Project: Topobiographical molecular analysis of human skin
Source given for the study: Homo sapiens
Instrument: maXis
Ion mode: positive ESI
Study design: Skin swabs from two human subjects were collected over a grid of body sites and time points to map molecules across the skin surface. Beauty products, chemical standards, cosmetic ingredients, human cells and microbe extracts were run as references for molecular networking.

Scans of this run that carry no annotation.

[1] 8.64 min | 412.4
88.6 [75.59]
89.8 [67.43]
116.0 [61.62]
134.9 [70.95]
173.2 [56.98]
182.7 [70.95]
225.5 [70.95]
292.3 [62.79]
310.3 [72.07]
326.9 [61.62]
344.3 [60.45]
351.4 [55.81]
354.8 [60.45]
356.0 [59.33]
371.2 [61.62]
377.3 [58.15]
381.2 [93.02]
396.3 [81.40]
397.4 [74.41]
406.8 [69.78]
410.4 [100.00]
410.5 [55.81]

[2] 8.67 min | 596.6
92.0 [47.07]
166.1 [46.22]
168.1 [47.07]
197.7 [47.90]
227.2 [46.22]
232.1 [43.70]
237.3 [45.39]
269.0 [43.70]
294.9 [39.50]
330.2 [39.50]
357.1 [37.82]
385.8 [51.27]
399.5 [48.73]
421.9 [44.53]
447.4 [41.19]
496.0 [37.82]
577.5 [38.65]
578.5 [41.19]
593.4 [49.58]
593.6 [48.73]
594.5 [43.70]
596.5 [100.00]

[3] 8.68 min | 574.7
95.0 [55.19]
173.2 [58.63]
183.8 [60.92]
238.1 [66.68]
241.1 [63.21]
301.7 [85.04]
351.4 [56.34]
374.3 [62.06]
395.6 [100.00]
404.7 [79.31]
406.3 [58.63]
434.2 [93.13]
452.5 [62.06]
461.3 [56.34]
463.3 [64.39]
483.4 [56.34]
488.4 [62.06]
489.7 [62.06]
515.0 [60.92]
516.8 [70.11]
528.5 [54.05]
571.9 [54.05]

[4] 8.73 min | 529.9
113.0 [44.60]
139.1 [40.77]
190.9 [37.70]
210.6 [39.23]
251.1 [57.71]
264.2 [39.99]
300.9 [36.16]
360.3 [50.78]
376.4 [36.91]
392.9 [39.99]
401.2 [39.23]
407.1 [42.31]
413.5 [36.91]
451.7 [36.91]
486.3 [37.70]
510.4 [38.45]
523.4 [61.52]
527.3 [100.00]
527.5 [39.23]
528.3 [38.45]
530.0 [40.77]
530.2 [46.92]

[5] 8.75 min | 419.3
89.6 [46.04]
93.1 [44.45]
127.1 [100.00]
184.5 [53.17]
233.9 [40.49]
244.8 [46.04]
253.0 [49.21]
256.1 [41.28]
275.2 [46.04]
333.3 [52.38]
349.2 [42.08]
357.7 [41.28]
359.2 [46.04]
372.3 [46.04]
375.3 [41.28]
381.3 [45.25]
416.4 [50.00]
417.2 [42.08]
417.3 [58.74]
417.3 [69.07]
417.3 [43.66]
419.3 [44.45]

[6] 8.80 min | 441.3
90.8 [19.92]
100.1 [23.38]
108.0 [21.46]
133.0 [20.31]
171.0 [22.22]
178.2 [23.75]
192.1 [21.07]
217.1 [21.07]
219.2 [26.44]
227.0 [26.05]
275.2 [26.83]
292.0 [26.05]
292.1 [21.46]
295.3 [26.05]
344.0 [21.07]
360.2 [21.84]
369.2 [21.07]
375.2 [21.07]
386.3 [20.31]
397.3 [22.22]
438.5 [23.75]
441.3 [100.00]

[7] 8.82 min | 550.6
97.5 [25.12]
152.9 [25.59]
157.1 [24.65]
165.9 [30.81]
204.2 [26.54]
210.2 [27.95]
227.2 [30.32]
236.8 [24.17]
285.0 [24.17]
297.2 [26.07]
334.2 [28.44]
342.8 [24.17]
371.1 [27.49]
380.3 [25.12]
385.2 [28.91]
424.7 [36.96]
471.1 [25.59]
481.3 [29.39]
511.9 [25.59]
547.5 [31.76]
550.3 [33.64]
550.6 [100.00]

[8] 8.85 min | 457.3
103.6 [30.59]
105.0 [38.06]
109.1 [36.57]
118.0 [35.82]
124.6 [34.33]
157.8 [46.26]
197.3 [36.57]
224.1 [32.84]
249.1 [34.33]
290.1 [35.08]
350.3 [35.82]
353.0 [43.29]
374.9 [44.02]
411.9 [35.08]
413.3 [80.62]
455.3 [36.57]
455.3 [100.00]
455.5 [48.51]
457.1 [44.02]
457.3 [68.65]
457.3 [55.96]
457.4 [30.59]

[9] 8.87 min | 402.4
79.3 [80.71]
88.0 [57.81]
131.9 [72.27]
149.5 [71.09]
155.1 [65.04]
156.1 [68.65]
162.5 [86.77]
192.9 [63.87]
195.8 [68.65]
206.3 [75.93]
221.1 [72.27]
237.4 [85.55]
283.3 [62.65]
285.1 [56.64]
293.2 [100.00]
297.1 [61.43]
333.8 [66.26]
340.3 [59.03]
341.1 [71.09]
372.7 [62.65]
402.3 [65.04]
402.4 [68.65]

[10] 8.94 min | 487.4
83.9 [35.96]
176.9 [51.81]
240.1 [41.72]
271.0 [51.81]
316.3 [34.52]
316.9 [33.81]
317.0 [38.13]
389.4 [44.60]
397.9 [30.22]
404.1 [41.72]
414.2 [32.37]
423.3 [30.93]
431.3 [30.93]
449.1 [38.13]
449.2 [30.93]
457.3 [35.25]
471.4 [35.25]
484.3 [38.13]
485.2 [39.58]
485.3 [87.06]
487.3 [100.00]
487.4 [33.81]

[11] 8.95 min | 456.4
146.0 [56.69]
184.3 [48.44]
200.8 [41.24]
206.2 [54.62]
217.3 [59.78]
227.7 [50.51]
229.2 [54.62]
239.2 [47.42]
267.1 [44.33]
301.1 [47.42]
323.4 [70.11]
329.6 [47.42]
338.0 [51.53]
350.4 [42.26]
379.5 [61.82]
387.1 [71.13]
413.3 [100.00]
415.2 [44.33]
447.0 [54.62]
453.4 [49.46]
454.4 [50.51]
456.3 [54.62]

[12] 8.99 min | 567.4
107.1 [13.95]
112.5 [12.56]
133.8 [12.79]
198.7 [13.49]
209.2 [12.32]
217.1 [12.79]
243.9 [13.49]
329.3 [12.56]
344.0 [13.02]
359.9 [14.18]
400.2 [15.58]
481.4 [13.26]
519.5 [12.32]
523.4 [12.56]
543.0 [16.52]
564.3 [17.91]
564.6 [27.20]
565.2 [12.32]
565.6 [12.56]
565.7 [16.75]
567.3 [19.07]
567.4 [100.00]

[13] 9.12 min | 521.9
130.0 [61.62]
147.7 [64.40]
184.1 [78.08]
209.1 [72.61]
319.2 [97.27]
378.9 [97.27]
381.2 [65.77]
422.1 [72.61]
431.3 [65.77]
458.1 [63.04]
458.8 [68.51]
459.1 [63.04]
463.8 [65.77]
477.3 [87.70]
497.3 [100.00]
503.5 [64.40]
507.6 [71.24]
511.8 [63.04]
519.2 [73.97]
520.3 [75.34]
520.3 [68.51]
521.9 [86.28]

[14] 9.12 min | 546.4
93.6 [93.02]
118.2 [98.59]
155.7 [74.96]
158.5 [76.38]
173.1 [81.95]
238.5 [74.96]
293.1 [70.84]
355.7 [88.86]
359.9 [100.00]
403.7 [84.70]
414.3 [70.84]
419.9 [87.52]
486.9 [81.95]
521.2 [70.84]
525.9 [74.96]
539.5 [72.21]
543.4 [97.18]
544.0 [91.68]
544.4 [95.84]
546.4 [74.96]
546.5 [70.84]
546.6 [72.21]

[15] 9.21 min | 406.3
95.9 [10.16]
97.1 [9.98]
121.6 [10.71]
145.3 [13.24]
149.2 [9.98]
168.0 [12.34]
188.2 [10.35]
189.1 [9.25]
209.5 [13.79]
227.2 [9.80]
237.7 [13.06]
268.9 [9.98]
271.3 [10.16]
275.9 [9.08]
283.3 [9.98]
380.3 [11.61]
382.0 [11.43]
387.2 [10.16]
391.2 [12.34]
404.4 [10.16]
406.2 [9.80]
406.3 [100.00]

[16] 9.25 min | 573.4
108.0 [76.61]
125.1 [84.42]
143.0 [67.53]
175.1 [67.53]
175.1 [70.12]
190.9 [74.02]
227.3 [67.53]
291.2 [81.84]
302.1 [72.71]
311.3 [72.71]
360.2 [83.11]
470.4 [76.61]
527.0 [100.00]
539.5 [93.51]
548.6 [92.19]
570.3 [71.44]
570.4 [70.12]
570.8 [68.85]
571.5 [72.71]
571.6 [76.61]
573.4 [76.61]
573.5 [75.34]

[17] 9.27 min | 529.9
120.2 [83.96]
143.0 [62.65]
212.5 [66.65]
243.6 [63.97]
252.1 [65.33]
295.7 [77.33]
361.2 [82.64]
363.9 [77.33]
398.8 [87.96]
443.3 [71.97]
448.2 [75.97]
481.3 [81.33]
510.4 [74.65]
515.4 [100.00]
517.5 [69.33]
519.1 [87.96]
520.9 [83.96]
521.7 [85.33]
526.5 [70.65]
529.6 [66.65]
529.7 [70.65]
529.9 [79.96]

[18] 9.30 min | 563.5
130.0 [27.66]
181.1 [30.32]
209.1 [52.64]
237.1 [27.66]
282.2 [32.98]
445.2 [34.57]
472.9 [28.74]
521.4 [28.74]
546.5 [32.98]
547.3 [28.74]
548.6 [27.12]
552.3 [33.52]
559.9 [32.45]
560.4 [44.14]
560.4 [30.86]
560.9 [33.52]
561.1 [27.12]
561.4 [38.31]
561.4 [46.26]
561.5 [30.86]
562.0 [32.98]
563.5 [100.00]

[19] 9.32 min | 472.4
116.0 [56.47]
140.1 [53.48]
166.0 [53.48]
201.3 [51.49]
208.0 [46.55]
228.1 [64.37]
243.1 [47.54]
283.1 [65.36]
287.8 [65.36]
305.0 [50.50]
388.8 [57.43]
419.3 [61.38]
419.4 [79.23]
424.7 [49.53]
439.4 [46.55]
459.4 [47.54]
469.3 [53.48]
472.1 [52.49]
472.2 [47.54]
472.3 [59.42]
472.3 [100.00]
472.8 [51.49]

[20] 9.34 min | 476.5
105.0 [45.58]
128.1 [43.38]
236.2 [41.92]
237.2 [34.57]
252.3 [47.07]
277.0 [35.30]
280.5 [35.30]
327.2 [41.92]
341.4 [49.27]
344.0 [33.81]
355.3 [46.31]
387.8 [37.50]
395.1 [35.30]
396.6 [36.77]
406.3 [38.96]
417.9 [33.81]
433.0 [33.81]
439.5 [51.46]
459.3 [63.96]
474.5 [39.70]
476.2 [38.96]
476.4 [100.00]

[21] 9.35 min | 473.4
142.6 [34.28]
172.1 [61.52]
206.7 [44.07]
217.1 [39.16]
267.2 [34.96]
289.5 [33.57]
293.1 [41.26]
301.0 [38.45]
365.1 [43.36]
374.8 [34.96]
389.4 [35.67]
411.2 [34.96]
431.3 [33.57]
470.4 [43.36]
471.1 [57.32]
471.3 [32.86]
471.3 [95.12]
471.4 [61.52]
471.5 [33.57]
473.1 [100.00]
473.3 [38.45]
473.4 [61.52]

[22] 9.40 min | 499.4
114.6 [43.07]
116.1 [38.45]
130.0 [90.77]
131.1 [35.38]
135.5 [49.22]
137.3 [33.84]
151.1 [38.45]
160.0 [39.99]
381.3 [37.70]
412.7 [44.60]
431.7 [59.23]
440.3 [34.62]
444.4 [66.16]
453.7 [45.39]
457.1 [51.56]
467.3 [43.07]
497.4 [36.16]
497.7 [38.45]
499.3 [36.16]
499.4 [100.00]
499.4 [37.70]
499.5 [67.68]

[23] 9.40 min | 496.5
93.1 [43.75]
110.8 [45.53]
137.4 [47.31]
215.0 [51.81]
218.2 [44.65]
239.1 [42.85]
240.3 [65.19]
243.2 [47.31]
268.1 [51.81]
321.6 [42.85]
329.9 [50.88]
398.3 [42.85]
410.4 [57.13]
413.3 [44.65]
461.8 [50.00]
476.4 [49.10]
494.3 [69.63]
494.4 [76.81]
494.4 [100.00]
494.8 [90.19]
496.3 [43.75]
496.4 [58.94]

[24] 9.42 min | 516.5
130.0 [73.95]
176.1 [72.61]
197.1 [76.72]
199.1 [87.69]
242.9 [84.93]
254.3 [83.58]
282.7 [73.95]
328.3 [73.95]
350.3 [73.95]
350.5 [83.58]
355.3 [75.34]
375.1 [83.58]
384.3 [75.34]
390.8 [90.37]
449.3 [83.58]
449.4 [98.66]
502.3 [100.00]
514.0 [82.16]
514.4 [73.95]
516.4 [82.16]
516.4 [73.95]
516.4 [89.03]

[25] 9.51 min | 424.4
78.4 [51.75]
123.1 [59.98]
135.2 [74.13]
143.4 [70.56]
158.8 [68.21]
159.3 [69.42]
163.1 [59.98]
174.0 [52.92]
183.1 [56.45]
201.7 [52.92]
210.0 [62.33]
244.5 [51.75]
358.1 [50.57]
360.8 [59.98]
363.3 [59.98]
376.3 [61.16]
381.3 [61.16]
385.2 [84.68]
421.3 [65.86]
422.4 [100.00]
422.4 [51.75]
424.2 [58.80]

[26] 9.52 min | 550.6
143.3 [29.81]
165.3 [30.30]
193.8 [33.33]
249.2 [28.78]
266.2 [27.78]
275.1 [29.30]
281.2 [31.32]
285.5 [31.32]
307.1 [31.81]
338.4 [31.32]
399.8 [28.78]
413.2 [29.81]
423.0 [29.30]
428.1 [34.35]
483.3 [31.32]
484.4 [33.33]
513.4 [31.32]
517.5 [29.81]
528.0 [35.35]
548.4 [29.30]
550.6 [100.00]
550.8 [37.89]

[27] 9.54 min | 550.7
109.5 [26.17]
130.4 [27.76]
157.0 [29.83]
187.0 [28.27]
202.9 [30.88]
210.2 [27.22]
261.9 [30.37]
268.3 [27.22]
269.9 [27.22]
295.1 [31.93]
311.3 [26.71]
336.3 [30.88]
467.3 [31.42]
509.1 [28.27]
522.2 [29.83]
532.5 [28.78]
536.6 [32.47]
539.5 [28.78]
540.5 [28.78]
542.4 [31.42]
548.4 [45.02]
550.6 [100.00]

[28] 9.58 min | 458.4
101.1 [52.34]
172.1 [35.16]
205.9 [42.19]
210.1 [42.97]
214.8 [48.44]
235.5 [36.72]
266.0 [45.31]
358.9 [40.62]
376.9 [51.56]
393.4 [42.19]
399.6 [60.94]
414.4 [46.88]
414.9 [41.41]
415.3 [42.97]
422.4 [48.44]
439.1 [36.72]
444.5 [35.94]
454.7 [37.50]
456.4 [79.69]
458.3 [100.00]
458.4 [43.75]
458.5 [39.84]

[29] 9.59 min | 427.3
96.5 [28.56]
105.5 [23.54]
118.2 [25.63]
130.9 [28.15]
173.1 [24.37]
219.2 [24.37]
228.2 [26.88]
274.0 [34.03]
319.9 [25.63]
331.9 [23.54]
334.2 [26.46]
338.3 [39.92]
354.7 [22.69]
362.4 [25.22]
371.2 [23.11]
385.2 [25.22]
386.2 [23.95]
390.4 [23.95]
425.2 [35.72]
425.3 [100.00]
427.3 [38.65]
427.3 [36.13]

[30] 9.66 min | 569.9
107.5 [38.92]
133.1 [44.29]
184.7 [35.57]
193.0 [33.54]
206.5 [32.89]
219.2 [33.54]
222.5 [32.23]
260.3 [32.89]
272.7 [39.60]
320.4 [42.94]
354.2 [32.23]
396.1 [34.89]
464.8 [36.23]
526.1 [42.94]
527.5 [46.97]
540.5 [34.89]
540.6 [35.57]
542.2 [39.60]
548.6 [36.23]
567.4 [100.00]
568.0 [38.26]
569.6 [32.89]

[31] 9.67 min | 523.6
90.2 [36.09]
90.6 [39.25]
104.6 [46.22]
123.9 [36.09]
130.0 [39.87]
150.2 [36.72]
205.0 [34.81]
205.0 [34.19]
272.4 [36.72]
288.0 [34.19]
326.9 [40.50]
353.5 [39.87]
353.8 [40.50]
375.3 [36.72]
391.0 [37.97]
458.5 [43.68]
486.1 [35.44]
491.2 [34.81]
499.8 [39.87]
518.9 [40.50]
521.5 [38.62]
523.6 [100.00]

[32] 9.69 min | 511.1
122.1 [59.08]
175.9 [57.96]
237.2 [62.50]
247.9 [68.16]
248.1 [70.46]
248.1 [63.62]
344.0 [67.04]
358.8 [59.08]
425.9 [73.88]
453.4 [88.62]
463.8 [60.21]
469.4 [71.58]
473.5 [60.21]
474.1 [84.08]
508.5 [90.92]
508.6 [62.50]
508.8 [69.34]
509.1 [76.12]
509.2 [71.58]
509.3 [60.21]
509.4 [57.96]
509.4 [100.00]

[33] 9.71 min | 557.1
161.1 [50.00]
184.5 [62.94]
191.5 [62.94]
284.1 [57.42]
299.3 [47.22]
351.8 [47.22]
357.1 [52.78]
394.0 [49.07]
408.6 [52.78]
487.4 [49.07]
495.7 [51.86]
500.4 [100.00]
506.7 [51.86]
512.1 [49.07]
520.5 [50.93]
539.4 [53.71]
553.4 [54.64]
553.9 [59.28]
554.4 [50.00]
556.8 [62.06]
556.9 [61.13]
557.4 [99.07]

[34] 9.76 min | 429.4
85.4 [62.65]
122.5 [62.65]
148.9 [68.12]
152.1 [67.04]
159.0 [64.84]
196.9 [74.71]
216.6 [57.13]
236.7 [62.65]
255.2 [67.04]
273.9 [64.84]
294.2 [56.05]
297.0 [61.52]
311.3 [100.00]
313.6 [56.05]
335.2 [61.52]
338.4 [64.84]
357.3 [56.05]
397.0 [65.92]
427.3 [78.03]
427.3 [57.13]
427.4 [59.33]
429.3 [59.33]

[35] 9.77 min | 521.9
125.1 [66.26]
130.0 [74.41]
150.7 [67.43]
156.2 [72.07]
167.2 [59.33]
238.6 [62.79]
241.2 [66.26]
258.1 [59.33]
306.9 [72.07]
314.7 [68.60]
328.8 [66.26]
345.0 [81.40]
357.2 [60.45]
370.8 [62.79]
374.1 [60.45]
401.0 [87.21]
409.1 [73.24]
441.1 [76.76]
518.8 [77.93]
518.9 [62.79]
519.3 [100.00]
520.3 [62.79]

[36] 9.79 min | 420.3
117.2 [64.99]
135.1 [75.00]
159.1 [73.73]
169.1 [73.73]
201.1 [63.77]
217.1 [56.25]
218.9 [61.23]
237.0 [66.26]
262.2 [70.02]
278.2 [57.52]
292.0 [64.99]
335.0 [75.00]
352.8 [57.52]
359.0 [63.77]
362.0 [71.24]
364.3 [61.23]
382.3 [88.77]
397.2 [63.77]
409.2 [60.01]
417.0 [73.73]
418.1 [60.01]
420.4 [100.00]

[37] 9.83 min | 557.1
121.1 [84.91]
129.0 [72.61]
130.0 [65.77]
148.0 [64.40]
184.9 [75.34]
218.8 [79.44]
282.0 [73.97]
305.0 [76.71]
312.1 [68.51]
317.9 [67.14]
409.8 [72.61]
419.0 [65.77]
428.3 [80.81]
449.0 [95.90]
473.4 [67.14]
492.6 [75.34]
519.6 [71.24]
554.4 [69.87]
555.3 [69.87]
557.1 [91.80]
557.2 [69.87]
557.4 [100.00]

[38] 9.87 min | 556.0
95.5 [81.85]
111.1 [84.40]
221.2 [79.24]
248.5 [72.72]
312.4 [81.85]
347.8 [77.94]
349.6 [77.94]
386.1 [84.40]
386.9 [84.40]
419.5 [79.24]
419.8 [76.63]
427.0 [74.02]
438.1 [72.72]
512.9 [75.33]
513.8 [88.32]
532.6 [72.72]
537.6 [72.72]
553.4 [77.94]
553.6 [100.00]
554.5 [92.23]
555.6 [96.08]
555.9 [77.94]

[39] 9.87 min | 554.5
166.1 [42.36]
199.0 [37.50]
236.9 [40.99]
275.7 [40.99]
283.0 [38.21]
291.9 [38.90]
312.3 [36.81]
313.2 [40.27]
386.0 [39.59]
417.9 [44.45]
496.7 [41.68]
513.0 [38.90]
528.3 [41.68]
549.3 [59.73]
551.4 [40.27]
551.6 [45.85]
552.3 [55.58]
552.6 [56.26]
554.4 [42.36]
554.5 [100.00]
554.5 [54.86]
554.9 [37.50]
